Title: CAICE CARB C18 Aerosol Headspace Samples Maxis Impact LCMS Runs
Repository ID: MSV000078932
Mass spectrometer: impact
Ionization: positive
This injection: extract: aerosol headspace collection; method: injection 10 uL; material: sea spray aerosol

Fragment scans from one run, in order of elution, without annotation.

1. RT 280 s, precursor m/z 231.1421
131.060, 14 | 145.074, 22 | 146.084, 37 | 156.065, 7 | 157.075, 18 | 158.084, 35 | 159.091, 15 | 169.078, 7 | 171.091, 24 | 172.100, 23 | 173.108, 100 | 174.110, 19 | 183.092, 7 | 213.141, 9

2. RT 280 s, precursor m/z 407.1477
119.060, 13 | 155.058, 8 | 261.114, 45 | 262.115, 15 | 271.100, 100 | 272.100, 25 | 273.110, 15 | 289.108, 46 | 299.094, 16 | 305.093, 9 | 363.130, 8 | 389.151, 78 | 390.150, 23 | 391.160, 8

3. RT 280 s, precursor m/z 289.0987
133.071, 12 | 157.078, 11 | 169.083, 9 | 183.088, 11 | 243.145, 11 | 245.082, 11 | 247.098, 100 | 248.102, 20 | 249.102, 11 | 261.112, 10 | 262.112, 12 | 271.098, 24 | 273.081, 10 | 273.194, 9

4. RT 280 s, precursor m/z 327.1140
131.059, 32 | 132.069, 11 | 149.025, 10 | 154.059, 11 | 156.058, 11 | 159.081, 9 | 169.055, 10 | 179.063, 9 | 180.066, 10 | 181.077, 64 | 197.071, 20 | 209.073, 100 | 210.075, 14 | 309.204, 10

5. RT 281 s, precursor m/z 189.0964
92.048, 8 | 119.060, 100 | 120.062, 12 | 131.061, 6 | 132.068, 12 | 145.075, 3

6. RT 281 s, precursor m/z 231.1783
119.060, 8 | 131.060, 17 | 132.068, 100 | 133.074, 12 | 145.076, 58 | 146.083, 25 | 158.084, 16 | 159.091, 7 | 171.092, 11 | 172.099, 9 | 173.108, 45 | 174.109, 5 | 183.091, 8 | 213.140, 6

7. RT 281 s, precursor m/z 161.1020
66.033, 6 | 92.046, 8 | 98.977, 5 | 104.049, 5 | 105.061, 6 | 119.060, 17 | 131.061, 42 | 132.068, 100 | 132.829, 5 | 133.071, 18 | 142.841, 5 | 144.063, 5 | 145.075, 46 | 146.082, 18

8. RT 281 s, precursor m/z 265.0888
107.051, 4 | 133.075, 5 | 149.024, 4 | 206.080, 7 | 207.082, 4 | 208.074, 7 | 218.085, 9 | 219.091, 23 | 220.099, 22 | 234.081, 10 | 247.088, 100 | 248.091, 22 | 249.104, 50 | 250.108, 7

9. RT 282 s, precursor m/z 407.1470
119.059, 25 | 131.060, 39 | 133.073, 30 | 249.125, 24 | 261.117, 57 | 271.100, 100 | 272.099, 27 | 273.112, 26 | 289.108, 36 | 362.138, 33 | 363.126, 29 | 366.121, 70 | 389.146, 82 | 390.144, 26

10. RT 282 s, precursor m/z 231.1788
119.061, 14 | 131.059, 12 | 132.068, 100 | 133.073, 15 | 145.076, 54 | 146.082, 13 | 158.085, 3 | 159.090, 10 | 173.107, 12 | 174.112, 4 | 213.141, 3

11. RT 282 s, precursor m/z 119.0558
45.039, 31 | 69.058, 44 | 92.050, 100 | 93.054, 56 | 98.955, 24

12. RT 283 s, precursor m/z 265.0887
119.063, 10 | 145.076, 7 | 156.061, 8 | 206.084, 17 | 208.081, 8 | 219.094, 26 | 220.099, 14 | 225.074, 9 | 234.082, 22 | 237.094, 7 | 247.088, 70 | 248.095, 9 | 249.104, 100 | 250.106, 10

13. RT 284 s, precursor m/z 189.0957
81.973, 17 | 92.048, 25 | 119.059, 100 | 125.059, 17 | 131.059, 30 | 132.066, 79 | 133.095, 25 | 134.074, 26 | 141.024, 16 | 142.969, 17 | 145.078, 29 | 146.077, 18 | 147.094, 18 | 171.036, 20

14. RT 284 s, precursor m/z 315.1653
133.073, 14 | 143.059, 28 | 145.078, 17 | 146.081, 12 | 157.074, 12 | 159.091, 11 | 169.086, 13 | 183.086, 12 | 185.107, 100 | 186.114, 18 | 199.121, 24 | 297.201, 13 | 313.157, 13 | 313.187, 11

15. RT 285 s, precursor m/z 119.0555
92.046, 100 | 95.069, 26

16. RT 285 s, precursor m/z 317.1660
143.060, 28 | 144.063, 14 | 145.077, 16 | 151.111, 11 | 159.089, 15 | 166.945, 12 | 169.078, 18 | 171.089, 13 | 173.103, 13 | 185.107, 100 | 186.111, 13 | 257.081, 13 | 273.088, 10 | 302.158, 16

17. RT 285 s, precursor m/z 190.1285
117.046, 13 | 119.016, 13 | 119.061, 52 | 131.059, 34 | 132.067, 100 | 132.956, 19 | 133.066, 45 | 145.075, 36 | 146.072, 27 | 147.073, 20 | 159.086, 19 | 160.086, 56 | 161.094, 26 | 162.100, 52

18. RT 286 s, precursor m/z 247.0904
119.062, 53 | 129.045, 40 | 145.075, 36 | 156.063, 50 | 157.074, 54 | 158.084, 51 | 159.097, 40 | 167.916, 43 | 171.093, 38 | 175.123, 67 | 199.123, 55 | 203.107, 70 | 227.155, 100 | 245.202, 57

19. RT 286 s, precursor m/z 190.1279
119.060, 83 | 131.060, 44 | 132.069, 89 | 133.061, 83 | 134.064, 22 | 134.078, 36 | 141.073, 25 | 145.026, 22 | 145.074, 35 | 146.071, 100 | 147.069, 35 | 150.973, 23 | 159.089, 50 | 162.102, 38

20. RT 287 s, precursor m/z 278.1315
98.975, 24 | 202.106, 15 | 210.099, 26 | 221.079, 20 | 233.079, 16 | 234.092, 25 | 235.099, 48 | 236.105, 32 | 248.095, 19 | 249.113, 45 | 250.117, 40 | 261.116, 60 | 262.110, 100 | 263.116, 46

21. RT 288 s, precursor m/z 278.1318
119.059, 62 | 156.889, 49 | 169.080, 68 | 234.093, 62 | 235.096, 97 | 236.119, 73 | 237.114, 48 | 247.088, 47 | 248.094, 100 | 249.110, 73 | 250.113, 49 | 262.111, 98 | 263.120, 100 | 264.122, 56

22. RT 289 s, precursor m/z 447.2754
132.062, 35 | 175.120, 33 | 176.121, 26 | 216.159, 26 | 277.106, 40 | 283.100, 27 | 297.109, 26 | 331.211, 29 | 336.122, 34 | 346.112, 50 | 361.105, 26 | 363.135, 100 | 377.144, 37 | 445.214, 44

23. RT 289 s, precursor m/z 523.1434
210.089, 23 | 211.097, 20 | 259.093, 9 | 476.152, 21 | 477.156, 39 | 477.230, 9 | 478.159, 22 | 481.048, 9 | 487.142, 11 | 488.144, 33 | 489.146, 17 | 505.151, 100 | 506.153, 50 | 508.265, 8

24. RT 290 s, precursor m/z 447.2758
259.090, 25 | 261.115, 27 | 277.107, 25 | 283.111, 28 | 287.103, 33 | 289.110, 27 | 331.084, 37 | 336.119, 44 | 345.243, 25 | 362.123, 28 | 363.137, 100 | 379.132, 29 | 403.257, 26 | 445.218, 35

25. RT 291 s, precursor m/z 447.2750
139.989, 68 | 147.096, 62 | 247.098, 58 | 259.098, 69 | 297.101, 65 | 299.108, 62 | 346.115, 57 | 356.097, 58 | 362.138, 50 | 363.135, 100 | 371.120, 72 | 403.244, 55 | 429.169, 95 | 445.188, 61

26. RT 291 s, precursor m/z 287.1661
143.060, 37 | 144.065, 26 | 145.076, 30 | 146.083, 27 | 159.093, 36 | 171.092, 40 | 172.099, 72 | 173.109, 27 | 181.075, 29 | 186.113, 90 | 196.101, 30 | 211.126, 28 | 227.152, 30 | 229.132, 100

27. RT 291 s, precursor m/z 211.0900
131.063, 46 | 140.050, 29 | 140.967, 28 | 145.075, 36 | 148.971, 27 | 158.066, 29 | 167.060, 76 | 168.060, 32 | 183.083, 30 | 184.088, 100 | 194.071, 47 | 195.091, 65 | 196.106, 53 | 209.142, 31

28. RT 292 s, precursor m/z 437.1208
129.045, 22 | 131.073, 9 | 157.079, 15 | 161.071, 11 | 247.096, 25 | 257.082, 78 | 258.085, 26 | 259.098, 11 | 263.091, 20 | 285.079, 100 | 286.079, 17 | 374.139, 19 | 375.134, 83 | 376.137, 30

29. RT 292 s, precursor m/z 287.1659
123.079, 100 | 133.075, 22 | 134.088, 21 | 143.062, 29 | 145.076, 19 | 169.076, 43 | 171.088, 26 | 209.107, 22 | 212.135, 19 | 229.139, 36 | 243.146, 20 | 245.083, 20 | 269.162, 24 | 285.154, 19

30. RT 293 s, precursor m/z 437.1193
129.044, 12 | 131.055, 10 | 247.099, 20 | 257.085, 76 | 258.085, 25 | 263.092, 21 | 273.087, 11 | 285.077, 100 | 286.082, 28 | 374.127, 20 | 374.164, 11 | 375.134, 81 | 376.135, 21 | 377.138, 12

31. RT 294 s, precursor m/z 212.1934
114.946, 61 | 132.956, 100 | 140.958, 25 | 142.953, 53 | 150.969, 41 | 157.076, 28 | 162.133, 21 | 167.061, 43 | 168.066, 43 | 173.954, 25 | 183.074, 24 | 184.087, 42 | 194.075, 27 | 196.090, 26

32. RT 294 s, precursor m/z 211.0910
91.985, 24 | 107.084, 41 | 129.049, 28 | 147.081, 25 | 150.970, 39 | 157.077, 29 | 167.061, 28 | 168.064, 42 | 181.076, 41 | 182.081, 28 | 183.081, 39 | 184.090, 81 | 194.072, 100 | 195.091, 38

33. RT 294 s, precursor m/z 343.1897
123.078, 39 | 131.066, 37 | 133.074, 100 | 133.103, 30 | 146.084, 35 | 157.074, 30 | 159.098, 34 | 161.101, 29 | 187.116, 30 | 189.106, 30 | 273.129, 34 | 285.080, 32 | 298.107, 30 | 325.196, 40

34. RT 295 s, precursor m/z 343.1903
133.077, 100 | 145.076, 38 | 146.083, 64 | 147.095, 31 | 169.077, 33 | 189.104, 80 | 208.085, 23 | 213.143, 48 | 241.137, 24 | 259.095, 22 | 287.135, 42 | 297.196, 31 | 299.184, 27 | 325.190, 28

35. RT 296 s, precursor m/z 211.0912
119.063, 35 | 121.084, 23 | 130.965, 29 | 132.067, 39 | 135.044, 22 | 143.064, 21 | 167.059, 53 | 173.971, 23 | 180.081, 23 | 181.098, 22 | 183.094, 100 | 184.086, 55 | 188.110, 24 | 194.077, 24

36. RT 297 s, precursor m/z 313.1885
98.972, 65 | 133.075, 67 | 158.087, 99 | 199.125, 47 | 233.106, 53 | 235.109, 50 | 239.115, 47 | 246.079, 55 | 266.105, 48 | 269.082, 48 | 269.156, 62 | 271.150, 82 | 298.103, 78 | 311.155, 100

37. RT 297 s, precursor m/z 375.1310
117.076, 50 | 133.076, 100 | 147.093, 33 | 171.094, 44 | 205.078, 38 | 221.071, 37 | 249.113, 63 | 263.094, 89 | 273.109, 53 | 287.103, 37 | 359.186, 46 | 360.118, 37 | 373.226, 33 | 373.262, 35

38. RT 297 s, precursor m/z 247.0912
144.069, 26 | 145.078, 26 | 171.093, 100 | 172.099, 52 | 183.094, 26 | 184.102, 23 | 185.107, 48 | 186.116, 42 | 197.108, 75 | 198.110, 36 | 199.125, 50 | 212.132, 81 | 227.153, 94 | 245.168, 45

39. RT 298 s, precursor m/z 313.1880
133.080, 20 | 169.075, 24 | 171.097, 21 | 185.105, 28 | 209.108, 22 | 225.136, 18 | 265.078, 19 | 269.074, 22 | 271.153, 100 | 272.158, 33 | 275.061, 17 | 293.127, 18 | 297.193, 25 | 311.150, 20

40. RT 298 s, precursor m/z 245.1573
158.084, 56 | 159.091, 27 | 171.093, 78 | 172.098, 50 | 183.091, 25 | 184.099, 43 | 185.107, 60 | 186.115, 35 | 196.103, 26 | 197.108, 100 | 198.116, 36 | 199.128, 39 | 212.129, 50 | 227.154, 94

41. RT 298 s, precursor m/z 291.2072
116.045, 9 | 119.059, 8 | 129.046, 9 | 131.061, 13 | 133.077, 8 | 159.092, 26 | 167.921, 8 | 206.008, 7 | 226.143, 9 | 246.106, 35 | 247.101, 100 | 248.101, 14 | 249.106, 10 | 262.122, 8

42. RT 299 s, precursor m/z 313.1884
120.055, 18 | 149.057, 20 | 185.105, 19 | 199.122, 15 | 200.035, 13 | 209.112, 15 | 213.102, 14 | 229.155, 15 | 234.093, 13 | 241.132, 14 | 259.088, 20 | 261.159, 14 | 271.154, 100 | 285.078, 17

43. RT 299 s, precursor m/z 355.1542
235.105, 22 | 236.107, 21 | 237.115, 25 | 262.109, 36 | 263.116, 30 | 312.128, 44 | 313.126, 29 | 325.118, 33 | 337.123, 49 | 338.131, 100 | 339.138, 67 | 340.139, 35 | 352.144, 26 | 353.152, 98

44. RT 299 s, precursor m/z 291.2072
119.057, 16 | 129.045, 15 | 132.063, 10 | 145.076, 10 | 147.083, 9 | 167.922, 11 | 219.092, 9 | 237.144, 12 | 246.104, 41 | 247.099, 100 | 249.104, 9 | 272.099, 12 | 273.110, 11 | 289.147, 10

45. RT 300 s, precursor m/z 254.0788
132.957, 51 | 142.954, 15 | 154.052, 16 | 183.079, 16 | 184.080, 15 | 208.097, 17 | 211.072, 17 | 218.077, 19 | 231.070, 26 | 232.074, 15 | 237.070, 19 | 245.078, 36 | 246.077, 100 | 252.160, 18

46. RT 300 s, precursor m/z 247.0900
132.068, 46 | 145.075, 100 | 156.071, 93 | 159.092, 52 | 169.075, 54 | 171.100, 74 | 172.113, 65 | 183.087, 46 | 185.923, 45 | 197.108, 53 | 198.115, 51 | 227.152, 99 | 229.175, 76 | 245.206, 72

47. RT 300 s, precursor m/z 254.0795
114.946, 8 | 119.067, 7 | 132.958, 9 | 142.954, 8 | 183.079, 30 | 207.063, 8 | 211.075, 16 | 218.072, 22 | 231.073, 23 | 232.074, 23 | 237.067, 15 | 245.077, 28 | 246.077, 100 | 252.159, 15

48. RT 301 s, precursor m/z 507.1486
182.072, 8 | 266.173, 100 | 267.178, 9 | 297.101, 23 | 298.108, 18 | 375.101, 6 | 462.148, 13 | 463.156, 6 | 489.161, 19 | 490.143, 93 | 491.144, 62 | 492.146, 10 | 505.152, 16 | 505.312, 6

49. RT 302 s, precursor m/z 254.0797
114.948, 11 | 132.958, 20 | 142.956, 13 | 168.063, 14 | 180.054, 20 | 183.082, 31 | 217.062, 12 | 218.071, 43 | 231.072, 16 | 232.072, 19 | 233.074, 14 | 237.066, 14 | 245.079, 57 | 246.077, 100

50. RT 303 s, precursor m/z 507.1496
161.111, 11 | 211.108, 10 | 215.085, 11 | 297.103, 26 | 298.110, 27 | 299.108, 10 | 417.195, 10 | 462.146, 12 | 463.153, 29 | 464.141, 13 | 489.156, 24 | 490.145, 100 | 491.147, 42 | 492.150, 15

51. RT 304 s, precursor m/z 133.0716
55.051, 12 | 60.936, 14 | 85.092, 13 | 92.050, 100 | 93.036, 13 | 93.050, 42 | 94.060, 14 | 104.046, 34 | 108.843, 15 | 113.053, 12 | 116.050, 16 | 118.052, 29 | 130.129, 13 | 131.059, 71

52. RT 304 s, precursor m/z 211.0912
125.026, 55 | 129.076, 55 | 130.965, 65 | 132.067, 71 | 158.034, 63 | 167.066, 66 | 174.019, 57 | 181.080, 83 | 184.087, 81 | 194.075, 66 | 195.094, 86 | 196.099, 100 | 197.110, 81 | 207.071, 93

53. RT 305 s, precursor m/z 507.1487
145.076, 31 | 216.130, 24 | 298.106, 28 | 352.124, 21 | 423.189, 20 | 437.126, 23 | 451.216, 23 | 462.139, 25 | 468.107, 21 | 489.156, 39 | 490.144, 100 | 491.165, 39 | 505.168, 30 | 505.299, 22

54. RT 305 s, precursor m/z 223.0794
102.037, 44 | 107.091, 53 | 122.053, 40 | 129.044, 100 | 147.045, 47 | 149.019, 75 | 153.044, 70 | 163.036, 50 | 163.976, 45 | 169.079, 42 | 177.078, 56 | 197.055, 49 | 206.962, 41 | 209.089, 41

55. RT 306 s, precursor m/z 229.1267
143.063, 13 | 145.077, 15 | 159.091, 12 | 170.088, 13 | 171.092, 96 | 172.101, 66 | 173.102, 13 | 181.077, 15 | 185.108, 12 | 186.116, 100 | 187.119, 15 | 196.100, 26 | 197.108, 14 | 211.123, 36

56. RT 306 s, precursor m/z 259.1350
98.973, 41 | 116.984, 21 | 157.075, 30 | 158.083, 29 | 159.093, 41 | 161.072, 43 | 171.095, 48 | 172.099, 53 | 173.109, 100 | 182.074, 21 | 183.094, 23 | 198.118, 23 | 213.138, 44 | 257.169, 32

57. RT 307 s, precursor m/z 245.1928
119.060, 42 | 129.045, 45 | 130.041, 25 | 131.058, 30 | 132.068, 59 | 133.075, 27 | 145.076, 38 | 146.085, 27 | 159.095, 53 | 168.079, 41 | 169.077, 31 | 170.092, 26 | 182.082, 36 | 185.107, 100

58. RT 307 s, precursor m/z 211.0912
107.060, 29 | 143.996, 29 | 150.975, 33 | 153.049, 26 | 157.076, 26 | 167.062, 63 | 171.100, 51 | 183.092, 100 | 183.149, 27 | 184.088, 73 | 187.034, 34 | 194.071, 44 | 195.070, 45 | 195.091, 40

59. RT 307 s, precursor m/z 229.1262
144.068, 13 | 145.074, 20 | 146.083, 13 | 156.069, 10 | 158.083, 11 | 159.093, 9 | 171.092, 100 | 172.099, 77 | 173.103, 11 | 181.077, 10 | 185.107, 14 | 186.115, 87 | 187.118, 21 | 211.122, 20

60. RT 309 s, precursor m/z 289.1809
107.047, 5 | 123.080, 100 | 124.083, 15 | 133.074, 29 | 134.078, 7 | 174.113, 5 | 181.128, 8 | 214.148, 6 | 233.099, 6 | 247.098, 30 | 248.101, 10 | 271.106, 7 | 271.184, 7 | 287.129, 7

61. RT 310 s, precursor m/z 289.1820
119.063, 11 | 121.102, 16 | 123.080, 100 | 124.084, 13 | 133.075, 29 | 149.024, 11 | 169.080, 9 | 186.936, 11 | 213.142, 9 | 220.081, 10 | 247.099, 70 | 248.102, 15 | 273.077, 14 | 287.125, 9

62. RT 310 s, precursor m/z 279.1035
149.023, 21 | 156.889, 11 | 159.095, 16 | 218.080, 13 | 232.097, 16 | 233.104, 15 | 233.141, 10 | 235.084, 10 | 237.134, 10 | 259.074, 10 | 261.104, 100 | 262.107, 39 | 263.121, 13 | 277.146, 13

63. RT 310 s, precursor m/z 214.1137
113.962, 21 | 114.946, 61 | 130.963, 20 | 131.061, 26 | 131.949, 21 | 132.957, 100 | 133.961, 21 | 142.951, 67 | 144.053, 19 | 150.968, 46 | 169.080, 22 | 183.093, 33 | 191.973, 20 | 197.106, 21

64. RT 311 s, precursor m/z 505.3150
133.072, 27 | 147.085, 27 | 182.072, 48 | 195.001, 33 | 285.078, 28 | 287.101, 42 | 294.127, 28 | 297.104, 28 | 298.113, 30 | 405.012, 27 | 465.281, 28 | 489.151, 50 | 490.149, 100 | 491.144, 44

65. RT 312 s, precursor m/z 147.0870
119.060, 14 | 131.061, 51 | 132.069, 100 | 133.072, 10

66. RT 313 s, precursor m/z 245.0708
119.061, 69 | 129.043, 100 | 132.074, 26 | 133.072, 27 | 143.062, 29 | 144.068, 30 | 145.079, 23 | 160.993, 26 | 172.097, 23 | 183.097, 23 | 185.105, 48 | 188.100, 25 | 195.096, 27 | 204.977, 28

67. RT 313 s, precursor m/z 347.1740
131.061, 20 | 133.075, 12 | 145.071, 12 | 149.023, 20 | 159.095, 15 | 175.124, 24 | 185.109, 70 | 186.114, 18 | 203.118, 100 | 204.122, 26 | 231.005, 13 | 239.130, 13 | 259.098, 27 | 273.113, 13

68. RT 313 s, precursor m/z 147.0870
119.060, 8 | 131.061, 46 | 132.068, 100 | 133.071, 10

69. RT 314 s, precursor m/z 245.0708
119.062, 27 | 122.872, 24 | 129.045, 100 | 131.070, 24 | 143.060, 24 | 145.081, 25 | 169.074, 33 | 171.091, 32 | 182.087, 31 | 183.091, 37 | 184.096, 33 | 185.109, 48 | 186.075, 28 | 186.082, 25

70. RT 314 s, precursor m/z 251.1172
119.061, 17 | 123.083, 14 | 131.062, 18 | 183.080, 16 | 193.062, 19 | 220.070, 18 | 221.080, 19 | 226.044, 21 | 231.068, 19 | 232.096, 20 | 243.088, 18 | 244.076, 15 | 249.065, 100 | 251.121, 19

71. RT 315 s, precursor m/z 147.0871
119.060, 13 | 131.060, 52 | 132.068, 100 | 133.071, 7

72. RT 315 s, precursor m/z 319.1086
173.108, 3 | 187.085, 8 | 272.110, 12 | 273.114, 100 | 274.116, 27 | 275.120, 5 | 301.109, 28 | 317.064, 5

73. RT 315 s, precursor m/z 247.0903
119.061, 55 | 129.045, 100 | 132.067, 36 | 158.081, 21 | 182.086, 23 | 185.925, 39 | 208.949, 30 | 213.036, 24 | 220.086, 24 | 229.137, 21 | 230.059, 22 | 232.088, 31 | 241.089, 21 | 245.196, 43

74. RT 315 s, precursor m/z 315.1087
145.072, 18 | 169.076, 18 | 173.113, 16 | 199.132, 24 | 247.083, 17 | 271.183, 18 | 273.113, 44 | 283.105, 18 | 284.101, 20 | 285.112, 31 | 301.114, 27 | 313.108, 100 | 313.153, 26 | 313.215, 18

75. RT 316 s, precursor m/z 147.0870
119.059, 10 | 131.061, 48 | 132.068, 100 | 133.071, 7

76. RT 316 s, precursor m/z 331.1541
171.089, 9 | 185.108, 100 | 187.088, 26 | 209.107, 26 | 210.116, 41 | 211.121, 11 | 223.122, 38 | 224.131, 69 | 225.137, 25 | 234.117, 12 | 249.138, 8 | 267.149, 36 | 313.155, 72 | 314.155, 13

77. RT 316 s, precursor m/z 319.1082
119.056, 11 | 133.071, 6 | 145.073, 7 | 147.090, 9 | 159.096, 7 | 173.103, 12 | 247.099, 9 | 271.186, 9 | 272.108, 12 | 273.114, 100 | 274.117, 30 | 275.120, 8 | 301.111, 20 | 302.108, 8

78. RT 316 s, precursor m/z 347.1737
159.095, 20 | 172.099, 19 | 175.123, 19 | 176.124, 21 | 183.092, 37 | 185.107, 100 | 203.118, 69 | 204.118, 28 | 211.094, 20 | 235.095, 24 | 259.098, 60 | 263.098, 19 | 307.116, 19 | 327.160, 35

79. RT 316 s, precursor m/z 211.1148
121.090, 31 | 137.033, 19 | 168.076, 24 | 168.079, 33 | 169.075, 26 | 181.080, 29 | 183.095, 44 | 184.088, 40 | 194.067, 20 | 195.091, 57 | 196.098, 100 | 197.103, 34 | 198.117, 27 | 209.106, 22

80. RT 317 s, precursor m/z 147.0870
119.060, 12 | 131.061, 50 | 132.068, 100 | 133.072, 7

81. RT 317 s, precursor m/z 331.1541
101.060, 13 | 185.108, 100 | 186.117, 18 | 187.087, 18 | 209.108, 37 | 210.117, 32 | 223.124, 38 | 224.131, 71 | 225.138, 21 | 249.140, 20 | 267.149, 25 | 268.154, 15 | 295.147, 13 | 313.155, 58

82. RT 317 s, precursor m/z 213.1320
132.959, 18 | 142.951, 7 | 167.073, 6 | 170.085, 8 | 181.083, 11 | 182.085, 9 | 183.092, 79 | 184.097, 14 | 195.091, 31 | 196.099, 38 | 197.107, 37 | 198.114, 19 | 209.110, 7 | 211.124, 100

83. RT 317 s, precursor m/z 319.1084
171.086, 24 | 185.110, 27 | 197.070, 21 | 201.102, 24 | 211.123, 31 | 222.123, 18 | 256.151, 18 | 273.113, 100 | 275.147, 19 | 291.242, 19 | 301.108, 40 | 302.119, 21 | 317.142, 24 | 319.113, 18

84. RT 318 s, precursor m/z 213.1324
132.958, 11 | 157.081, 7 | 169.076, 8 | 180.081, 9 | 181.080, 14 | 183.092, 86 | 184.096, 18 | 195.093, 25 | 196.100, 42 | 197.107, 50 | 198.114, 26 | 209.108, 9 | 210.114, 14 | 211.123, 100

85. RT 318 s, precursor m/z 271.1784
121.034, 61 | 130.961, 91 | 133.078, 89 | 153.086, 100 | 159.097, 78 | 167.914, 75 | 182.085, 56 | 183.095, 58 | 196.093, 53 | 209.081, 56 | 214.089, 60 | 233.086, 75 | 246.151, 54 | 248.089, 54

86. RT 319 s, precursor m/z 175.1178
119.060, 6 | 131.061, 26 | 132.068, 100 | 133.072, 9 | 145.077, 15 | 146.083, 4

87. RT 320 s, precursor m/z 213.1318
114.947, 13 | 132.957, 60 | 142.954, 42 | 146.093, 13 | 150.970, 20 | 183.090, 66 | 184.093, 25 | 195.090, 16 | 196.100, 69 | 197.107, 29 | 198.114, 26 | 210.113, 17 | 211.099, 28 | 211.124, 100

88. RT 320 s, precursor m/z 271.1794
114.972, 43 | 119.063, 56 | 129.081, 42 | 132.068, 64 | 143.062, 42 | 145.074, 63 | 159.089, 100 | 171.091, 42 | 173.107, 59 | 174.069, 45 | 181.077, 49 | 186.112, 50 | 211.065, 45 | 232.072, 42

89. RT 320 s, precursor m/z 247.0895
118.056, 65 | 119.059, 97 | 129.047, 89 | 143.047, 63 | 143.061, 91 | 145.076, 67 | 157.076, 100 | 163.068, 73 | 171.099, 59 | 183.087, 96 | 185.122, 59 | 209.024, 65 | 220.086, 69 | 227.122, 71

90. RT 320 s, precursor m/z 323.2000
104.995, 79 | 130.077, 64 | 133.077, 86 | 175.123, 91 | 179.105, 69 | 203.106, 68 | 223.129, 62 | 238.108, 64 | 238.759, 62 | 267.153, 100 | 293.169, 71 | 298.107, 79 | 303.148, 77 | 309.937, 63

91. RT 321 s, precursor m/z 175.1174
119.060, 5 | 131.060, 26 | 132.068, 100 | 133.071, 11 | 145.076, 14 | 146.083, 5
